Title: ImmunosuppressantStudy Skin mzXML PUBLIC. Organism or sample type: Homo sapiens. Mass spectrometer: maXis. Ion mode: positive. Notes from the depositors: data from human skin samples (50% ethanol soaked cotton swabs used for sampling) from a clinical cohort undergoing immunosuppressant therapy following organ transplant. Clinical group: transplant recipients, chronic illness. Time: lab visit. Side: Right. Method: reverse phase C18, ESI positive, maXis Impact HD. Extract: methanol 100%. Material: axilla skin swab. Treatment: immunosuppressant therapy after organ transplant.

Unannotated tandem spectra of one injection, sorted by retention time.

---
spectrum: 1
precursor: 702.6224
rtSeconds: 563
mz: [137.058, 177.084, 266.999, 285.032, 293.143, 303.021, 309.041, 309.278, 310.282, 311.284, 311.387, 312.295, 359.214, 361.234, 375.206, 389.231, 422.350, 447.340, 557.455, 648.806, 699.631, 700.553]
int: [5, 3, 3, 3, 3, 3, 3, 100, 22, 9, 3, 3, 6, 8, 4, 5, 4, 3, 3, 4, 4, 3]

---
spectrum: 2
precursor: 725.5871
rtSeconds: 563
mz: [87.043, 101.071, 135.082, 165.090, 170.023, 178.061, 191.137, 203.122, 237.106, 255.104, 281.057, 283.262, 285.144, 285.273, 291.220, 305.157, 309.275, 311.257, 311.287, 338.147, 341.212, 359.220, 373.165, 377.234, 385.230, 389.217, 390.267, 395.205, 397.178, 442.349, 472.422, 481.813, 483.287, 493.484, 723.609, 725.590]
int: [9, 17, 9, 12, 9, 8, 9, 10, 8, 10, 8, 22, 9, 12, 8, 8, 15, 8, 9, 8, 12, 12, 8, 8, 19, 9, 8, 12, 9, 9, 8, 9, 9, 9, 13, 100]

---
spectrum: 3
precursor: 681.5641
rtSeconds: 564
mz: [81.071, 119.085, 136.142, 153.089, 167.105, 197.109, 201.171, 209.122, 223.135, 226.957, 239.162, 259.134, 263.122, 283.262, 284.264, 285.260, 297.174, 303.250, 310.276, 311.226, 311.295, 381.397, 397.259, 401.237, 447.099, 463.261, 495.268, 496.266, 552.332, 607.386, 608.397, 609.406, 663.454, 679.392, 679.542, 681.564]
int: [6, 5, 5, 7, 5, 5, 5, 6, 6, 5, 5, 5, 9, 12, 8, 5, 6, 6, 5, 5, 7, 5, 5, 7, 6, 5, 12, 5, 6, 6, 6, 6, 6, 6, 6, 100]

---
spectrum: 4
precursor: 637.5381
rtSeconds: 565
mz: [62.996, 109.099, 111.005, 119.084, 126.068, 141.087, 167.107, 175.095, 205.088, 216.074, 256.927, 277.139, 277.988, 279.311, 283.263, 284.268, 293.168, 297.140, 297.181, 307.154, 309.274, 311.292, 327.227, 328.228, 331.222, 337.123, 343.222, 344.797, 351.133, 352.184, 379.168, 423.350, 427.241, 609.000, 635.549, 637.536]
int: [6, 7, 6, 6, 6, 6, 9, 6, 7, 6, 6, 6, 6, 6, 12, 7, 6, 6, 6, 6, 12, 12, 6, 6, 7, 6, 8, 6, 7, 6, 6, 6, 6, 7, 6, 100]

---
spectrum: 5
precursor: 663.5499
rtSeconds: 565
mz: [87.044, 101.072, 124.090, 157.101, 167.112, 176.130, 177.179, 187.057, 188.145, 201.123, 211.049, 227.202, 245.103, 249.112, 263.154, 267.136, 272.981, 283.258, 309.280, 310.282, 311.296, 325.035, 359.354, 363.181, 397.171, 404.241, 405.206, 411.200, 448.292, 495.268, 563.505, 605.393, 661.429, 661.489, 661.545, 663.555]
int: [8, 7, 7, 7, 7, 7, 7, 8, 7, 6, 6, 8, 7, 9, 7, 7, 7, 11, 12, 11, 10, 8, 7, 7, 7, 8, 7, 7, 7, 11, 7, 7, 7, 8, 15, 100]

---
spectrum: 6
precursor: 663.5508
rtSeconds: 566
mz: [87.044, 91.062, 137.137, 175.144, 178.100, 180.123, 209.079, 219.136, 227.199, 259.250, 275.155, 277.249, 283.259, 295.163, 309.144, 309.281, 310.285, 311.292, 312.313, 317.874, 321.106, 343.173, 348.257, 351.288, 402.384, 407.204, 439.140, 503.342, 627.355, 648.119, 660.482, 660.552, 661.426, 661.477, 661.515, 663.552]
int: [7, 7, 7, 7, 9, 7, 7, 7, 15, 7, 7, 7, 12, 7, 7, 26, 16, 22, 8, 8, 8, 8, 7, 7, 8, 8, 7, 8, 7, 8, 7, 9, 11, 14, 9, 100]

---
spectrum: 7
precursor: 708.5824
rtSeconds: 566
mz: [95.084, 101.068, 115.068, 121.061, 123.088, 133.086, 137.053, 137.132, 175.104, 179.103, 181.125, 193.213, 211.092, 221.110, 253.920, 279.119, 291.235, 295.898, 309.275, 311.293, 312.299, 379.165, 422.225, 427.240, 496.273, 521.322, 524.287, 556.456, 583.462, 643.504, 689.699, 705.531, 706.386, 706.520, 706.531, 708.585]
int: [7, 6, 6, 5, 5, 6, 6, 6, 5, 5, 5, 7, 7, 5, 5, 5, 6, 5, 7, 7, 6, 6, 5, 6, 5, 6, 5, 5, 5, 6, 6, 10, 5, 5, 9, 100]

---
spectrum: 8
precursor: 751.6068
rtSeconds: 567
mz: [100.990, 123.045, 127.148, 133.109, 149.081, 149.137, 162.105, 203.072, 203.145, 254.117, 261.184, 267.124, 267.149, 283.265, 284.108, 307.157, 309.279, 310.283, 311.293, 325.216, 338.229, 375.108, 391.257, 401.226, 419.366, 451.211, 455.309, 471.307, 523.284, 561.381, 709.389, 711.341, 748.374, 749.585, 749.631, 751.606]
int: [5, 8, 5, 8, 5, 8, 5, 5, 5, 5, 5, 8, 8, 11, 5, 5, 15, 10, 8, 5, 5, 5, 5, 9, 5, 5, 5, 6, 5, 6, 7, 5, 5, 6, 6, 100]

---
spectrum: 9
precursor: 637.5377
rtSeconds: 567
mz: [90.978, 102.075, 111.116, 121.098, 127.000, 133.102, 147.118, 151.077, 155.063, 163.080, 189.125, 197.128, 208.761, 231.029, 237.111, 245.081, 255.232, 269.763, 281.129, 283.264, 291.225, 309.130, 309.279, 310.279, 311.299, 324.329, 329.163, 333.317, 335.878, 364.192, 384.023, 420.398, 442.187, 599.463, 635.565, 637.538]
int: [5, 6, 5, 8, 5, 5, 7, 5, 5, 5, 5, 5, 6, 5, 5, 5, 5, 5, 5, 10, 5, 9, 11, 5, 8, 5, 6, 5, 5, 6, 5, 5, 5, 8, 7, 100]

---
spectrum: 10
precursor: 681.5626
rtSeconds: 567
mz: [96.092, 107.086, 109.114, 120.079, 124.088, 151.114, 155.088, 163.116, 164.117, 169.085, 197.125, 233.076, 236.136, 267.162, 279.152, 283.262, 284.270, 311.146, 311.292, 317.177, 338.024, 339.288, 343.192, 368.962, 381.198, 396.248, 399.205, 439.197, 495.260, 496.271, 551.328, 615.513, 644.473, 665.466, 679.502, 681.567]
int: [7, 5, 6, 6, 6, 7, 7, 5, 6, 6, 7, 8, 5, 6, 8, 11, 7, 6, 9, 8, 7, 7, 6, 6, 6, 6, 5, 6, 17, 12, 13, 5, 8, 7, 6, 100]

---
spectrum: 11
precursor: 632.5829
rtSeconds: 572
mz: [97.100, 113.134, 123.041, 168.038, 195.100, 207.101, 209.085, 211.081, 215.157, 219.145, 223.083, 233.116, 235.124, 237.098, 251.123, 256.124, 277.110, 283.196, 283.264, 284.264, 291.181, 292.211, 293.203, 309.279, 310.306, 317.167, 319.190, 341.156, 347.211, 526.099, 560.363, 567.319, 629.555, 629.609, 630.514, 630.621]
int: [5, 5, 5, 5, 5, 5, 6, 5, 5, 6, 4, 5, 5, 4, 7, 5, 5, 5, 100, 17, 4, 5, 5, 6, 5, 8, 12, 4, 4, 5, 5, 5, 13, 6, 6, 5]

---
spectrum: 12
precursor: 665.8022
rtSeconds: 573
mz: [85.020, 119.088, 125.133, 139.080, 175.133, 207.100, 209.081, 233.176, 254.282, 254.882, 255.151, 283.262, 309.276, 311.296, 312.305, 371.238, 380.243, 380.748, 385.239, 389.254, 397.374, 409.227, 495.256, 505.339, 539.382, 545.371, 663.553]
int: [4, 3, 3, 3, 8, 4, 4, 8, 4, 3, 4, 13, 11, 12, 4, 3, 6, 3, 4, 3, 3, 7, 4, 4, 3, 4, 100]
